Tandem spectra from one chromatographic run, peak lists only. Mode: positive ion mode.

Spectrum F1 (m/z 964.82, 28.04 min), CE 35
strong (>30%): 836.6331
medium (5-30%): 915.3243 947.2207

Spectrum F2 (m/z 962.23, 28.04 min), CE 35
strong (>30%): 947.6546 949.0273 661.7995 808.7079 799.6323
medium (5-30%): 943.3996 929.3632 825.5240 467.3911 701.0119

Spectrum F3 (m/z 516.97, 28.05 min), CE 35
strong (>30%): 505.2044 494.7690 499.2292 472.2179 434.8911 508.4598 416.9506 481.1976 427.0119 507.7320 475.5420 502.9600 443.8038 476.8908 312.3247 498.3065 456.7129
medium (5-30%): 486.7167 504.2463 467.3845 509.5831 505.8519

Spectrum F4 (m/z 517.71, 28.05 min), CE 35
strong (>30%): 505.1491 499.1731 508.1654 445.4814 504.4297 435.7151 405.4625 509.0429 427.2566
medium (5-30%): 476.3160 274.0192 420.8459 410.0538 472.1014 291.1846 505.8423 355.0707 499.7911 488.2828 481.0433

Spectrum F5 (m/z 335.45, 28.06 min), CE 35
strong (>30%): 322.0659 298.0843
medium (5-30%): 317.2597 313.1702 289.0205 298.9961 325.6951 301.7803 218.1744 209.2381 275.2144
weak (<5%): 272.0642 307.1319 127.0617 257.2790 248.8279 289.9277 269.9555 263.1337 232.9319 192.1846 293.2481

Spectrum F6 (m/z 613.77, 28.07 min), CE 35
strong (>30%): 587.3086 601.9167 585.6823 596.4363 480.1137 604.1722 452.5432 597.5273 593.2644 595.2253 547.9323
medium (5-30%): 591.4619 568.1700 559.4609 586.6469 569.9330 590.1320 343.3187 565.5617 524.2064 522.0607 413.3905

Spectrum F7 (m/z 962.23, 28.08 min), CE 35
strong (>30%): 915.1400 922.9621
medium (5-30%): 944.4483

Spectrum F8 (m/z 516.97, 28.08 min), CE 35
strong (>30%): 498.3694 499.3537 504.1483 491.2753 460.7193 473.3056
medium (5-30%): 496.0964 477.7071 443.5067 427.2204 444.9702 479.0136 456.3512 381.7814 507.3661 468.0833 446.6548 293.3425 496.7123 436.9839 480.5192 471.0731

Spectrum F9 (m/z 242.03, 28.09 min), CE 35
strong (>30%): 224.1839 153.0188
medium (5-30%): 111.9934 200.8804
weak (<5%): 225.0821 170.8441 214.0941 179.9884

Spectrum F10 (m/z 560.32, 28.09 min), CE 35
strong (>30%): 499.5497
medium (5-30%): 551.0196 493.7766 544.1757 493.0693 542.2784 500.5939 496.9062 509.5964 533.4379
weak (<5%): 518.9468 470.0039 433.8023 380.1303 298.7546

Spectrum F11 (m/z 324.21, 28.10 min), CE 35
strong (>30%): 268.1558
weak (<5%): 212.0792

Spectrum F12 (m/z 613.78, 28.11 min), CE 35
strong (>30%): 600.7920 586.5633 594.6299 602.3706 596.3091
medium (5-30%): 569.2123 560.1080 550.9952 563.3384 547.9604 581.9089 604.2647 369.0099 590.4785 595.5302 597.2309 599.3549 604.9772 523.9750 589.7369 526.4016 554.6213

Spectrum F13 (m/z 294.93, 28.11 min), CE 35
strong (>30%): 259.2669 264.9768 270.1837
medium (5-30%): 277.1195 288.2444 286.1674 120.0833 279.0456 174.0117 268.7061 248.2871 242.2769 259.9417 274.8654 157.1931 276.0252 265.7907 163.1254
weak (<5%): 179.9764 166.1018 249.0833 281.0018

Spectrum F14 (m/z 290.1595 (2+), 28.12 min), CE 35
strong (>30%): 333.2193 247.0143 480.3773
medium (5-30%): 219.1381 200.0770 334.2793 481.4809 220.2414 281.5106
weak (<5%): 186.1573 248.0130 432.4717 244.4548 275.4235 279.2811 272.1774 147.9843 280.5501

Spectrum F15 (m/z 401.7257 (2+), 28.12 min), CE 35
strong (>30%): 559.3474 504.2821 244.1281 299.2465
medium (5-30%): 501.9139 392.3737 384.1904 380.7126 393.1165 383.3636 361.0428 517.1178 479.9741 390.0006 281.4013 560.4577 529.5931 186.0979 389.3373 173.0603 378.4006 387.3525

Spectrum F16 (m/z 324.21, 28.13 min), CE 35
strong (>30%): 268.1509
weak (<5%): 212.0811 306.2010

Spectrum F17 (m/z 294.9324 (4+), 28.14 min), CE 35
strong (>30%): 303.4360 259.2545 344.1044 454.4948 396.9553 264.9515 385.2741 338.1942 286.2330
medium (5-30%): 445.6935 270.2426 288.3103 277.1477 120.0224 243.7644 381.0418 297.7883 259.9285 323.3010 455.4964 314.5835 242.2635

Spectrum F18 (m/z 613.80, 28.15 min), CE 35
strong (>30%): 590.1419 601.7349 565.3990 550.7686 539.1448 552.5093 600.1176 581.1722 559.6760
medium (5-30%): 542.1302 585.5672 452.4047 535.0839 567.9863 577.5447 595.2672 596.3889 522.8242 426.1691 437.1579 571.1021 343.2441

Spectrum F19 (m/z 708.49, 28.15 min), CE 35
strong (>30%): 672.6735 667.5774 669.8673 675.7447
medium (5-30%): 690.5810 685.4488 691.6846 696.6000 664.5760 689.6743 673.7056 688.6246 585.2078 693.6129 668.4412 600.0475 663.2529 591.1110
weak (<5%): 610.4888 681.3870 678.6689 601.4592

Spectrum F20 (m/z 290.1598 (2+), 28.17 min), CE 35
strong (>30%): 333.2329 247.0274 480.4069
medium (5-30%): 219.1118 200.1417 334.2738 481.4485
weak (<5%): 248.1044 281.2936 186.2128 432.4599 220.1161 272.2810

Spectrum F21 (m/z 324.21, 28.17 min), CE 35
strong (>30%): 268.1683
weak (<5%): 212.1671

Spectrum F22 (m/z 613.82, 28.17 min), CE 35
strong (>30%): 601.6521 600.8491 569.6169 595.9675 564.0333 532.3556 538.3228
medium (5-30%): 604.0532 552.0204 482.1237 451.3765 565.6307 438.9922 585.3593 533.3054 452.4316 524.7076 580.8691 593.0518 515.1136 598.9958 584.0200

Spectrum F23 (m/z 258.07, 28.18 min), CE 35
strong (>30%): 240.1290 230.1872 150.0328 227.0191 200.1445
medium (5-30%): 211.9600 248.8201 129.1186 216.9958 216.0826 172.8492 210.1053 222.7529 241.1801 185.9407 226.0483 221.2831 196.9220 169.0724 109.9543 139.8741
weak (<5%): 213.1940

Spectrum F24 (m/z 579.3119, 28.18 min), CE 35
strong (>30%): 553.4428 561.5814 414.2520 333.2983 432.4382 505.7206 186.0529 520.8632
medium (5-30%): 523.8185 506.5797 316.2476 517.0010 247.0436 530.1589 433.4628 480.5679 544.3574 463.3890 535.2599 543.2176 540.6891 304.1610

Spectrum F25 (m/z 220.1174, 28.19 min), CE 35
strong (>30%): 202.0749
medium (5-30%): 184.1201 89.9227
weak (<5%): 174.0714 115.9554

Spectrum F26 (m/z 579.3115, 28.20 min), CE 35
strong (>30%): 561.3976 432.2288 333.2675 186.0404 414.2629
medium (5-30%): 544.4572 304.2107 566.3657 543.3271 569.5284 343.4091 276.1987 480.5121 558.1882 562.1754 496.7371 570.4035 564.4569 548.5540 499.9970 465.1837 506.4404

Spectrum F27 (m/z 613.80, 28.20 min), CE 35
strong (>30%): 600.4267 570.6624 596.3133 589.5646 601.3220 564.4375
medium (5-30%): 452.1230 577.7549 581.9891 568.1333 604.7583 577.0333 441.5424 597.1149 592.3895 373.9907 559.4966 567.5226 541.6203 558.8640 475.0330 586.3703

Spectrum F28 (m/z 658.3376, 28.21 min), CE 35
strong (>30%): 442.3441
medium (5-30%): 640.6223 646.1246 243.0326 596.0533 416.1983 424.1918 632.5858 649.3463
weak (<5%): 647.7234 215.2732 648.7296 522.1735 630.0727 314.1968 548.6038 641.5145 623.6360 614.9030 482.4545 329.1100 544.3616

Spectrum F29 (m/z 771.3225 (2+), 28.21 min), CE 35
strong (>30%): 663.4624 648.4704 609.4180
medium (5-30%): 672.4420 753.3213 713.4333 724.7523 690.3801 651.3435 757.3160 988.9865 647.0927 591.1958
weak (<5%): 728.9026 933.7959 754.0972 889.0197 704.4337 737.5032 911.7193 740.4697 761.6086

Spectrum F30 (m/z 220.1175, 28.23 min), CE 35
strong (>30%): 202.0320
medium (5-30%): 184.0129 89.9010
weak (<5%): 174.0796 115.8436

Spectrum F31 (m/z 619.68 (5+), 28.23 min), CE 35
strong (>30%): 1959.5438 1990.3201 576.6759 573.2344 570.5718 720.6109 716.2812 580.1505
medium (5-30%): 1988.7755 609.0994 1978.0354 728.3505 713.2287 567.2068 729.2110 733.8167 725.1994 1985.8917 1938.0917 1908.3256 1970.5306 729.9183

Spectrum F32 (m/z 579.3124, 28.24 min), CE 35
strong (>30%): 333.2849 432.2820 561.2985 566.6099 186.1112 544.4377 414.3630 304.2079
medium (5-30%): 567.4048 343.3207 505.8466 480.3272 543.2796 247.0817 450.4589 518.8750 565.3724 492.4286 545.2885 560.0608 501.2897 558.0005

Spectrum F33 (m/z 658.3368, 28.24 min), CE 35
strong (>30%): 442.2123
medium (5-30%): 640.0096 243.0226 641.2248 534.8756 311.2290 608.6110 416.2653 414.1761
weak (<5%): 331.1487 550.1094 424.2918 623.5235 314.1749 539.4794 649.6017 616.6125 580.0308 590.9506 604.6475 214.8432 329.2228

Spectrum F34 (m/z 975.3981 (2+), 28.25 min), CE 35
strong (>30%): 1799.8942 1904.0658 1901.1072 1946.5309 1879.9148 1923.9016
medium (5-30%): 1945.5017 1882.5468 1910.7499 906.6135 1205.3186 1232.2688 1894.4784 1913.1492 1837.9374 863.5375 1099.0186 1367.6876 1002.3670 1860.3849 1738.6091 1921.2937

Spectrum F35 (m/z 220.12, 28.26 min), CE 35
strong (>30%): 202.0434
medium (5-30%): 184.0611 89.9615
weak (<5%): 115.9501 174.1390

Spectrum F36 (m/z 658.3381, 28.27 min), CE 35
strong (>30%): 442.2398
medium (5-30%): 640.4205 243.0814 314.1952 424.4478 618.0309 416.1524
weak (<5%): 331.0332 215.1973 642.7588 414.2238 649.2244 638.5646 534.6572 477.9532 614.1832 423.7839 543.7819 612.6535 425.3916 550.1133 585.6377

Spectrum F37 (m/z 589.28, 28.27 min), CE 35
strong (>30%): 403.1479 385.2237
medium (5-30%): 570.7587 571.8290 402.2535 187.0886 375.0805 357.4001 560.8189 566.1950 558.0405 574.6381 579.5573 569.6498 542.6000 286.2903 555.4310
weak (<5%): 535.3642 522.3698 561.6295 517.2974 576.6281

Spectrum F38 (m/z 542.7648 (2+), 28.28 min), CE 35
strong (>30%): 452.8415 461.8548 434.9044 533.8221 529.1357 525.0084
medium (5-30%): 443.7495 444.3497 830.4926 669.2167 502.3018 415.8064 524.2319 515.9959 496.8083 663.3832 484.1470 812.4707 424.8698 487.6805 506.0453 526.0611

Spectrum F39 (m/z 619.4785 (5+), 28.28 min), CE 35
strong (>30%): 573.0466 576.7019 729.5213 725.0087 609.0123 720.4387 570.7037 1985.4103 728.4153 712.9266 1929.8196 1978.7074 734.0535 567.2854 605.4783
medium (5-30%): 716.0698 580.1617 733.0086 1974.9672 683.1513 678.9682 602.1326

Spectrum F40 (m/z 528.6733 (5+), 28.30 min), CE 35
strong (>30%): 627.8852 620.4173 599.5882 799.1774 615.9022 1952.9398
medium (5-30%): 623.4722 595.0591 793.1768 1978.8826 618.7368 1907.0048 1971.3552 611.4532 766.4549 760.0272 782.6119 575.2079 1975.4700 1974.0834 621.2576 745.2880

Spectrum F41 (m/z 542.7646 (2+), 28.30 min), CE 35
strong (>30%): 452.9406 461.8143 443.9643 524.6254 533.7032
medium (5-30%): 434.9366 419.7956 830.4827 668.8195 529.1517 496.7725 651.1786 663.8950 525.3854 663.0093 505.9666 812.3836 661.8592 415.7885 491.9136 487.7405 502.1868

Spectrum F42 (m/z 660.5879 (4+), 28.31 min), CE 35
strong (>30%): 830.9149 1954.2094 1932.0647 1988.6007 836.8794 824.9889 798.9796 647.5843 793.1949 1971.4963 595.0206 599.6129
medium (5-30%): 606.8178 1992.5260 623.4363 820.8875 787.1250 826.6974 602.4073 764.6760 1930.1771 754.9255

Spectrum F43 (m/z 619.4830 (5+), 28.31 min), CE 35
strong (>30%): 1986.4783 576.6713 1960.1525 609.0458 573.0347 725.1083 729.5101 583.8312 720.4946 570.6818 734.0241
medium (5-30%): 605.5353 728.5266 770.8126 601.9285 715.9669 1993.4338 712.8588 582.8486 567.0473 603.3837 1895.6298

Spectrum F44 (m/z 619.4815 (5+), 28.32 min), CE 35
strong (>30%): 1983.5885 733.9026 609.0185 576.5696 724.9426 570.6253 720.5336 729.4330 573.0096 583.7599 1901.6605 605.4050 716.1535
medium (5-30%): 713.1291 566.9593 599.4234 1966.7839 1926.4401 603.2823 732.8786 1960.2297 683.2906

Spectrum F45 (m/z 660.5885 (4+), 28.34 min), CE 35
strong (>30%): 830.8569 824.8223 836.8106 647.2747 1984.7638 799.2198 826.7634 793.0217 1985.5784
medium (5-30%): 786.9163 820.9337 1922.1849 764.6881 1998.5800 1881.2327 727.1931 623.2466 602.4893 599.3063 1963.9835 1925.2911 1875.2043

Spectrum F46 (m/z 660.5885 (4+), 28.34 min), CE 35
strong (>30%): 830.6524 836.8065 1998.6008 793.0734 824.6938 647.3029 799.0344 1888.2062 606.8762
medium (5-30%): 602.4410 826.8358 595.0049 623.2405 821.1123 599.3580 1952.1088 814.7430 758.5733 760.0838 787.3515 611.3452 1956.1760

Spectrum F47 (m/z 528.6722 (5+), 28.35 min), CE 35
strong (>30%): 627.8406 599.5639 799.1266 620.3257 595.1276 793.0804 623.6562 622.9843
medium (5-30%): 766.0769 782.7798 615.7117 618.7967 590.6213 787.0220 616.4948 1944.1985 776.9455 592.5275 611.4618 628.7798 744.9462 1993.2346

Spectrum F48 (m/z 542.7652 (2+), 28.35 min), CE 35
strong (>30%): 452.8264 461.7326 524.6620 444.0686
medium (5-30%): 533.8376 424.8944 435.3043 655.8087 415.9100 529.0264 401.7173 830.5224 525.3196 462.4014 419.8557 496.8404 505.9027 651.5936 663.4086 434.6921 515.8752 657.2647

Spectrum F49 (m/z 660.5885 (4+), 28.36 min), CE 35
strong (>30%): 830.8415 836.8676 799.0532 1944.4001 647.4891 824.9108 793.1158 826.8340 1995.6130
medium (5-30%): 595.1840 599.5090 606.8742 786.9787 821.0193 623.5331 764.8369 819.2699 1994.4257 602.5969 1966.4537 759.0890 831.8257

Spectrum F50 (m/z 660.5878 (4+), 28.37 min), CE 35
strong (>30%): 830.8830 1978.5026 836.6302 647.4597 792.8151 824.7891 799.0378
medium (5-30%): 793.5002 1992.8439 1996.3060 602.3602 606.9081 1966.2069 826.6572 814.7253 623.8024 758.8821 627.8811 764.8828 618.7319 1986.4100 787.1662

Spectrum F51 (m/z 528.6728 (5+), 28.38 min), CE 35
strong (>30%): 627.8508 620.3210 799.1243 599.6613 623.4399 595.0840 615.7869 793.0245
medium (5-30%): 574.8421 618.6639 765.7017 760.1079 611.2144 1996.7469 782.8820 1945.5043 590.6129 606.9117 770.4059 621.2880 592.5450 496.5358

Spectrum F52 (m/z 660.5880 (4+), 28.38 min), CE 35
strong (>30%): 836.7015 830.6550 647.3978 793.0170 824.8492 1949.5212 1996.2386 798.8597 1936.8684 826.5548 758.6474 786.9935
medium (5-30%): 594.8810 1914.0211 820.6857 781.0709 599.3741 1954.1046 606.7267 818.8438 764.5795 602.3565

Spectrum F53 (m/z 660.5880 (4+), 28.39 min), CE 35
strong (>30%): 836.8005 830.6917 793.1820 824.8629 647.4682 798.9593 831.2994 826.6375 606.9382 1995.0121 764.8568
medium (5-30%): 619.0748 787.0452 599.4799 818.7516 623.4673 595.0972 820.8040 602.4308 628.0602 1969.4856 642.9894

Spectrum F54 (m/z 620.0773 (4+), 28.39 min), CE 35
strong (>30%): 776.7110 782.9169 745.1026 770.7172 738.9419 606.7380 609.1274
medium (5-30%): 582.6172 777.3408 570.8033 728.6035 587.1341 764.6144 580.2407 605.5084 732.7029 559.0001 566.2818 1920.0984 607.4218 599.5475 734.2593

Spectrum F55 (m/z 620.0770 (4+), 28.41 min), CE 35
strong (>30%): 782.9247 776.7538 744.9773 738.9920 606.9428 770.7580
medium (5-30%): 559.0622 1966.5724 772.9072 609.2295 732.8637 554.5655 764.7206 766.7000 579.9323 576.7834 566.2714 729.4467 571.0071 578.4306 582.9257 602.0863

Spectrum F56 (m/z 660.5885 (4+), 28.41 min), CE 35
strong (>30%): 830.8718 1989.1124 836.8387 793.1689 647.7919 825.0696 820.7429 826.8035
medium (5-30%): 799.3561 787.0237 595.0799 607.0511 824.4657 764.9323 727.1213 575.4811 818.7410 602.3691 1941.4664 642.7361 599.5104 798.7011

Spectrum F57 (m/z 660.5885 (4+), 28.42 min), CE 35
strong (>30%): 836.6953 830.8114 799.0519 824.7829 647.2608 793.0413 787.1740 1993.9467 599.6194 602.4666
medium (5-30%): 820.7765 594.9025 1973.6652 623.4085 606.7890 1951.6669 826.8723 818.7689 758.6614 780.9564 764.8966 1985.8168

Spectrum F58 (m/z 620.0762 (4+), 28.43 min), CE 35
strong (>30%): 776.6824 782.6970 1939.9558 744.9910 1967.0109 738.9763 770.7239
medium (5-30%): 607.0412 582.7679 1963.1447 772.7172 764.6601 587.3748 558.8257 732.9282 577.0492 1962.0735 573.0317 1919.2810 1823.2380 673.0927 575.3184

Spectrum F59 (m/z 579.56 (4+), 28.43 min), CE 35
strong (>30%): 722.6631 728.7445 690.9225 1910.7001
medium (5-30%): 684.8970 656.7734 716.6653 518.3901 1961.7504 525.6650 718.6874 679.0626 619.0744 1996.2386 521.4274 1976.7714 1899.0066 546.8587 1869.8224 651.9903 539.2404 674.8813

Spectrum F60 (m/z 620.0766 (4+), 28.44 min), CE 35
strong (>30%): 776.8162 782.6713 770.8094 1929.1708 745.1766 739.1753 606.9728
medium (5-30%): 733.1069 710.7628 587.1451 582.8187 558.9595 764.7429 772.8535 554.4828 566.3160 1930.7389 758.7404 766.8823 570.9524 578.3083 1979.6843

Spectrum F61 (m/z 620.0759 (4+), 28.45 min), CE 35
strong (>30%): 776.7499 782.7399 770.6843 744.9719 739.0635
medium (5-30%): 1979.2279 1917.2389 732.9731 1987.4921 764.7034 606.7845 1945.7351 710.7721 566.2833 726.9476 609.0663 578.2285 587.4462 1993.8655 599.5495 706.0881 575.1693

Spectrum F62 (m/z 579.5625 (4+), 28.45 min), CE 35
strong (>30%): 722.7818 728.6705 691.1683 685.0567
medium (5-30%): 1840.6483 525.8937 1994.4569 518.5400 718.8655 542.2977 656.6843 716.6483 713.1213 546.6789 1987.5629 729.3904 706.9228 1971.7926 566.4529 1945.1312 1925.0507 678.8188

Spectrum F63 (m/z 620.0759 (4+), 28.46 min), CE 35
strong (>30%): 776.8978 745.1332 782.6169 607.0153 783.2593 1952.8739 770.6927
medium (5-30%): 1927.1451 587.3477 1975.8549 739.0426 764.9697 772.9203 1914.4695 739.7352 771.3880 582.8952 710.8030 554.5468 1990.2527 1980.3710 732.9276

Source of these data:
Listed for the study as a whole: food metagenome, blank sample
Mass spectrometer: LTQ-FT (Thermo Fisher Scientific)
Run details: organism: food metagenome; food: Lactic acid bacteria beverages
Title: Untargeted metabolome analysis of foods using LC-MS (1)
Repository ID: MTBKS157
